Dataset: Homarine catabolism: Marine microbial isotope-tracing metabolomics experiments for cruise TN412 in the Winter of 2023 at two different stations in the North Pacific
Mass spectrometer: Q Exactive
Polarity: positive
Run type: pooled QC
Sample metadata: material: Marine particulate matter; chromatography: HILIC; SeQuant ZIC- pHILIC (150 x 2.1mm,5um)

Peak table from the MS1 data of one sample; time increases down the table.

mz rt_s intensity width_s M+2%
123.941 431 2.4e4 14 -
257.153 432 4.5e4 35 -
99.092 432 2.6e4 6 -
145.048 432 2.5e4 8 -
125.108 433 7.3e4 44 -
182.103 433 6.9e4 26 -
159.028 433 5.5e4 15 -
139.123 433 4.0e4 31 -
199.181 433 3.2e4 30 -
128.082 433 2.7e4 19 -
244.191 433 2.5e4 9 -
164.092 433 2.3e4 42 -
125.090 434 3.0e4 13 -
156.933 434 2.9e4 6 -
204.079 435 3.4e4 13 -
93.045 436 2.7e4 22 -
84.045 436 2.7e4 6 -
266.054 437 3.3e4 16 -
188.128 437 2.7e4 15 -
84.081 438 3.2e4 33 -
180.102 438 2.7e4 6 -
101.108 439 3.0e4 65 -
226.053 439 2.8e4 13 -
461.139 439 2.5e4 10 -
103.956 439 2.5e4 30 -
113.048 440 3.8e4 10 -
368.021 440 2.9e4 19 -
228.098 441 9.4e4 16 -
165.076 441 4.8e4 13 -
285.200 441 2.4e4 23 -
272.033 442 3.5e4 38 -
95.019 442 2.6e4 13 -
97.065 442 2.5e4 23 -
172.923 442 2.3e4 25 -
140.959 443 3.0e4 19 -
212.139 444 7.4e4 9 -
99.092 444 2.5e4 12 -
522.014 444 2.4e4 21 -
243.207 445 3.0e4 7 -
352.047 445 2.8e4 17 -
196.064 446 7.0e4 10 -
231.123 446 2.6e4 12 -
225.123 446 2.4e4 21 -
123.056 446 2.4e4 27 -
77.039 447 3.9e4 14 -
91.042 447 3.6e4 36 -
186.124 447 2.6e4 18 -
236.113 448 3.3e4 23 -
152.047 449 4.7e4 117 -
91.055 450 2.0e5 242 -
312.041 450 1.8e5 236 -
177.055 450 5.8e4 101 -
319.055 450 3.7e4 46 -
424.264 450 2.8e4 12 -
377.053 450 2.6e4 8 -
209.069 450 1.7e5 136 -
98.097 450 1.3e5 96 -
285.145 450 7.0e4 18 -
112.420 450 4.5e4 19 -
437.161 450 3.6e4 12 -
365.207 450 3.5e4 19 -
251.223 450 2.6e4 8 -
162.076 451 3.7e4 25 -
196.108 451 3.1e4 22 -
139.988 451 2.9e4 7 -
104.107 451 2.3e4 9 -
96.081 452 8.3e4 25 -
151.144 452 6.6e4 9 -
384.109 452 6.2e4 17 -
77.073 452 4.5e4 15 -
128.070 452 4.0e4 14 -
461.139 452 3.4e4 12 -
310.311 452 3.4e4 32 -
146.926 452 2.8e4 18 -
244.191 452 2.6e4 4 -
172.923 452 2.5e4 13 -
326.056 453 6.1e4 16 -
147.080 453 3.4e4 56 -
355.055 453 2.7e4 11 -
226.053 453 2.6e4 22 -
339.088 453 2.5e4 9 -
123.941 453 2.5e4 14 -
401.248 453 2.4e4 9 -
222.020 454 6.5e4 12 -
401.125 454 4.3e4 10 -
112.420 454 4.3e4 7 -
354.993 455 2.5e4 7 -
219.048 456 2.6e4 31 -
143.040 457 4.2e4 84 -
114.055 458 3.4e4 27 -
158.101 458 3.4e4 16 -
330.264 458 2.7e4 7 -
141.091 458 2.5e4 8 -
191.139 459 4.3e4 24 -
335.029 459 3.7e4 77 -
78.956 460 1.1e5 87 -
171.138 460 3.1e4 23 -
206.139 461 2.0e5 20 -
150.007 461 6.3e4 9 -
134.033 461 4.4e4 10 -
113.048 462 1.1e5 12 -
193.095 462 1.0e5 122 -
384.403 462 4.4e4 11 -
279.159 462 4.3e4 29 -
461.139 462 2.6e4 15 -
231.123 462 2.5e4 6 -
167.107 462 2.5e4 16 -
87.100 462 2.4e4 6 -
266.007 463 2.5e4 7 -
187.144 464 2.5e4 15 -
148.097 465 4.6e4 26 -
133.099 465 3.9e4 10 -
382.082 465 3.6e4 18 -
274.274 466 2.3e5 4 -
103.087 466 2.2e5 4 -
144.102 466 2.0e5 4 -
101.108 466 1.9e5 6 -
152.071 466 1.9e5 14 -
106.087 466 1.8e5 22 -
162.113 466 1.8e5 16 -
117.066 466 1.6e5 5 -
113.071 466 1.6e5 5 -
182.067 466 1.5e5 15 -
139.123 466 1.4e5 4 -
195.123 466 1.4e5 4 -
89.072 466 1.3e5 4 -
125.108 466 1.2e5 22 -
88.113 466 1.1e5 4 -
115.123 466 1.1e5 4 -
126.066 466 1.0e5 6 -
230.248 466 1.0e5 7 -
114.128 466 9.7e4 4 -
167.154 466 9.2e4 6 -
160.097 466 9.2e4 15 -
128.082 466 8.8e4 6 -
100.040 466 8.4e4 4 -
354.099 466 8.2e4 6 -
153.139 466 6.1e4 8 -
109.076 466 5.7e4 9 -
107.967 466 5.5e4 7 -
110.072 466 5.4e4 15 -
384.359 466 5.3e4 6 -
60.057 466 5.0e4 6 -
89.035 466 4.5e4 14 -
213.123 466 4.4e4 15 -
184.920 466 4.0e4 5 -
120.066 466 3.9e4 62 -
288.290 466 3.7e4 7 -
166.086 466 3.6e4 20 -
245.150 466 3.3e4 6 -
66.035 466 3.2e4 12 -
170.129 466 3.0e4 7 -
106.066 466 2.8e4 18 -
186.124 466 2.7e4 16 -
112.062 467 3.6e4 32 -
124.039 467 2.4e4 8 -
154.072 468 3.0e4 9 -
123.056 468 2.9e4 13 -
73.065 469 3.4e4 21 -
96.045 472 3.1e4 36 -
174.113 473 4.4e4 29 -
200.968 473 2.5e4 5 -
208.934 473 2.5e4 5 -
214.984 473 2.4e4 9 -
172.922 474 3.1e4 12 -
189.123 475 7.6e4 17 -
172.097 475 4.7e4 42 -
111.067 475 3.7e4 92 -
192.123 476 4.0e4 10 -
272.033 476 4.0e4 8 -
164.971 476 3.3e4 18 -
392.288 477 4.0e4 54 -
310.310 477 3.4e4 13 -
198.124 478 3.0e4 83 -
245.096 478 3.0e4 52 -
166.975 479 4.1e4 41 -
244.118 479 3.2e4 32 -
105.045 480 4.4e4 83 -
399.109 481 8.9e4 73 -
329.280 481 6.6e4 95 -
166.050 481 5.3e4 92 -
199.169 481 4.3e4 41 -
233.112 481 2.9e4 34 -
182.103 482 4.5e4 9 -
176.093 482 3.9e4 28 -
148.039 483 3.4e4 30 -
222.113 483 3.1e4 37 -
141.001 484 2.2e5 103 -
109.102 484 4.2e4 79 -
208.935 484 3.5e4 6 -
141.066 485 1.7e5 14 -
252.049 485 1.3e5 140 -
119.069 485 1.2e5 499 -
213.094 485 8.8e4 64 -
123.103 485 1.4e5 14 -
122.094 485 1.2e5 13 -
180.052 485 8.4e4 13 -
198.185 485 5.0e4 8 -
215.088 485 4.8e4 32 -
112.420 485 4.3e4 22 -
227.302 485 4.2e4 16 -
147.081 485 3.0e4 7 -
117.755 486 9.4e4 11 -
118.420 486 8.6e4 11 -
156.991 486 4.6e4 17 -
176.139 487 2.0e5 7 -
222.134 487 7.9e4 16 -
241.004 487 6.5e4 80 -
223.097 487 4.9e4 26 -
319.055 487 4.7e4 10 -
122.100 487 4.5e4 4 -
492.324 487 3.5e4 8 -
242.150 489 2.0e5 17 -
171.028 489 4.8e4 9 -
355.055 489 3.3e4 8 -
183.077 490 1.4e5 17 -
228.232 490 3.4e4 54 -
155.054 491 1.1e5 10 -
176.876 491 3.3e4 17 -
133.072 492 1.4e5 11 -
154.086 492 3.9e4 8 -
152.057 493 1.9e5 12 -
133.105 493 4.8e4 14 -
343.295 493 4.1e4 14 -
187.108 493 3.5e4 46 -
306.060 494 4.7e4 17 -
268.104 496 7.1e4 16 -
272.033 496 4.0e4 80 -
157.097 496 1.9e5 16 -
90.092 497 1.8e5 145 -
168.069 497 1.7e5 4 -
100.040 497 1.6e5 4 -
89.072 497 1.6e5 4 -
102.128 497 1.5e5 5 -
139.123 497 1.5e5 4 -
75.101 497 1.5e5 4 -
125.108 497 1.4e5 8 -
114.128 497 1.4e5 5 -
128.082 497 1.3e5 7 -
94.930 497 1.2e5 19 -
115.123 497 1.2e5 4 -
112.062 497 1.2e5 13 -
110.072 497 1.1e5 4 -
144.102 497 1.1e5 5 -
148.097 497 1.0e5 7 -
382.130 497 9.7e4 6 -
167.154 497 9.5e4 5 -
195.123 497 9.4e4 4 -
184.920 497 9.2e4 5 -
162.113 497 8.9e4 7 -
136.062 497 8.7e4 4 -
91.051 497 8.7e4 5 -
107.967 497 8.6e4 6 -
259.148 497 8.3e4 17 -
130.086 497 8.1e4 15 -
217.106 497 7.8e4 5 -
166.108 497 7.2e4 11 -
96.045 497 7.0e4 10 -
165.114 497 6.9e4 10 -
89.035 497 6.6e4 7 -
170.129 497 6.4e4 7 -
166.098 497 6.3e4 9 -
88.051 497 6.1e4 41 -
153.139 497 6.1e4 5 -
131.118 497 5.9e4 9 -
60.057 497 5.7e4 4 -
250.892 497 5.2e4 5 -
186.124 497 4.3e4 5 -
123.056 497 4.0e4 10 -
146.926 497 4.0e4 9 -
162.900 497 3.9e4 14 -
172.110 497 3.6e4 42 -
151.097 497 3.6e4 29 -
332.162 497 3.5e4 5 -
148.039 497 3.4e4 54 -
84.081 497 3.3e4 38 -
200.894 497 3.1e4 10 -
114.055 497 3.1e4 19 -
164.092 497 3.0e4 7 -
122.097 497 2.9e4 35 -
106.066 497 2.7e4 53 -
96.056 498 4.2e4 4 -
193.021 498 3.8e4 12 -
213.124 498 3.5e4 11 -
67.042 498 3.3e4 19 -
167.107 498 2.9e4 23 -
172.923 498 2.6e4 17 -
113.046 499 4.0e4 14 -
245.095 499 3.0e4 8 -
85.051 499 3.0e4 13 -
384.359 499 2.8e4 18 -
93.045 499 2.7e4 31 -
112.420 500 3.9e4 6 -
251.055 501 1.2e5 137 -
176.092 501 5.6e4 16 -
340.348 501 3.5e4 33 -
219.047 501 2.4e4 22 -
246.145 501 2.4e4 15 -
346.054 502 3.0e4 20 -
236.113 502 2.6e4 24 -
89.060 502 2.5e4 10 -
199.181 503 2.7e4 10 -
307.044 504 1.5e5 16 -
106.087 504 9.9e4 9 -
98.097 504 9.8e4 118 -
138.043 504 5.6e4 11 -
165.054 504 3.9e4 14 -
356.192 504 3.4e4 16 -
89.108 505 8.4e4 142 -
270.148 505 3.2e4 16 -
129.066 505 3.1e4 8 -
81.045 506 1.3e5 6 -
133.032 506 7.9e4 13 -
291.070 506 7.3e4 14 -
202.013 506 7.3e4 14 -
154.086 506 3.0e4 83 -
96.056 506 2.4e4 8 -
173.129 507 1.9e5 20 -
186.039 507 1.6e5 15 -
96.081 507 8.5e4 137 -
269.088 507 8.4e4 13 -
152.071 507 5.8e4 17 -
165.060 507 3.8e4 16 -
473.198 507 2.8e4 12 -
314.146 507 2.8e4 11 -
115.965 507 2.6e4 12 -
145.986 507 2.5e4 6 -
112.420 507 4.3e4 25 -
199.169 507 3.3e4 33 -
315.301 507 3.2e4 49 -
213.123 507 3.2e4 7 -
200.128 507 2.7e4 9 -
178.108 508 6.6e4 30 -
82.066 508 4.1e4 29 -
60.058 508 2.7e4 8 -
239.149 508 2.6e4 6 -
104.053 509 3.1e4 11 -
365.207 509 2.5e4 33 -
112.200 509 2.5e4 39 -
183.102 509 2.4e4 18 -
232.041 510 2.5e4 13 -
171.138 510 2.4e4 17 -
81.045 511 9.1e4 5 -
84.045 511 5.4e4 13 -
186.944 511 3.7e4 18 -
144.066 511 3.5e4 18 -
111.044 511 2.9e4 11 -
180.102 511 2.4e4 8 -
227.301 511 2.4e4 14 -
159.157 512 5.5e4 24 -
382.058 512 2.7e4 8 -
82.053 512 2.3e4 16 -
128.071 513 5.6e4 11 -
162.076 513 3.3e4 7 -
188.128 513 2.8e4 18 -
147.081 513 2.4e4 10 -
251.223 513 2.3e4 4 -
228.123 514 3.7e4 41 -
166.086 514 3.3e4 16 -
160.108 514 3.1e4 11 -
64.017 514 3.0e4 22 -
125.096 514 2.6e4 7 -
215.088 515 2.7e4 8 -
187.144 515 2.7e4 24 -
67.055 516 6.1e4 38 -
313.996 516 4.1e4 27 -
123.056 516 2.8e4 37 -
135.102 517 3.9e4 108 -
129.066 517 3.1e4 5 -
170.027 517 2.4e4 13 -
60.058 518 3.5e4 15 -
219.009 518 3.1e4 11 -
347.145 519 1.1e5 16 -
205.097 519 9.0e4 15 -
112.051 519 7.3e4 12 -
201.025 519 5.4e4 13 -
186.124 519 2.8e4 18 -
450.249 519 2.7e4 13 -
188.071 519 1.3e5 13 -
113.000 519 9.7e4 10 -
176.128 519 8.9e4 15 -
123.021 519 7.4e4 9 -
423.183 519 5.5e4 92 -
163.013 519 4.8e4 11 -
188.038 519 3.5e4 11 -
225.079 519 3.1e4 15 -
180.982 519 2.4e4 9 -
129.077 521 3.0e4 24 -
282.030 521 2.7e4 26 -
186.113 522 2.2e5 13 -
200.969 522 3.5e4 25 -
164.136 522 2.8e4 41 -
348.148 522 2.6e4 8 -
319.055 523 2.5e4 23 -
201.196 524 4.3e4 31 -
141.066 524 4.1e4 18 -
159.077 524 2.3e4 15 -
346.054 525 2.7e4 7 -
233.112 525 2.6e4 9 -
461.139 526 4.0e4 46 -
